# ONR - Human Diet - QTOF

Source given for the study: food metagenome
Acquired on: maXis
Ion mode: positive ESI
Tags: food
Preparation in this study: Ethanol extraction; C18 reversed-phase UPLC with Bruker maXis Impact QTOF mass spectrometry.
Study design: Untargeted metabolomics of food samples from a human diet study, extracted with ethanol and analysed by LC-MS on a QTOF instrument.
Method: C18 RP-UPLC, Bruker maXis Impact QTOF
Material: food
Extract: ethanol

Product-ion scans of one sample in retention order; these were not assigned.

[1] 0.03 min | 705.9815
<peaks>
84.9596; 43
602.0248; 153
644.0089; 999
645.0106; 56
705.9802; 430
</peaks>

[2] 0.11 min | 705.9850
<peaks>
582.0168; 70
602.0306; 177
603.0242; 54
644.0110; 999
645.0145; 220
685.9786; 130
705.9814; 470
</peaks>

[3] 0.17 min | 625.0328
<peaks>
477.9894; 41
540.0067; 113
558.0172; 33
622.0286; 999
623.0321; 182
</peaks>

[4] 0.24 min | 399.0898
<peaks>
203.0528; 324
204.0562; 90
205.0591; 72
215.0164; 197
216.0193; 123
217.0209; 111
217.0672; 270
219.0266; 999
220.0305; 77
221.0266; 83
221.0606; 34
</peaks>

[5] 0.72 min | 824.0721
<peaks>
201.0723; 80
202.0736; 33
203.0528; 999
204.0566; 114
210.0481; 59
350.1186; 36
644.0104; 759
645.0140; 109
</peaks>

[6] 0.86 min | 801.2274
<peaks>
185.0441; 72
259.0281; 50
277.0347; 327
278.0336; 74
303.0133; 213
644.0186; 65
801.2271; 999
</peaks>

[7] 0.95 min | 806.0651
<peaks>
185.0413; 999
186.0436; 87
277.0349; 213
303.0147; 51
392.0927; 54
644.0095; 418
645.0120; 54
803.2450; 72
804.2469; 35
</peaks>

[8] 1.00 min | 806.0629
<peaks>
185.0419; 999
186.0450; 79
187.0469; 44
207.0207; 39
277.0327; 200
278.0376; 41
303.0133; 45
344.9690; 32
392.0980; 49
644.0087; 224
</peaks>

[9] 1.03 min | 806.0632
<peaks>
185.0420; 999
186.0395; 46
277.0339; 529
278.0347; 106
392.0887; 110
622.0279; 47
644.0082; 256
645.0076; 49
</peaks>

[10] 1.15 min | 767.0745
<peaks>
101.0199; 49
259.0219; 53
277.0344; 456
278.0397; 65
303.0123; 999
304.0161; 107
305.0121; 72
465.0585; 51
</peaks>

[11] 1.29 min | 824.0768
<peaks>
203.0539; 999
204.0562; 81
205.0558; 58
644.0112; 470
645.0112; 132
664.9789; 51
</peaks>

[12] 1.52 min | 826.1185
<peaks>
146.0584; 31
188.0709; 380
189.0734; 46
203.0523; 159
205.0972; 159
622.0287; 999
623.0336; 140
644.0089; 72
</peaks>
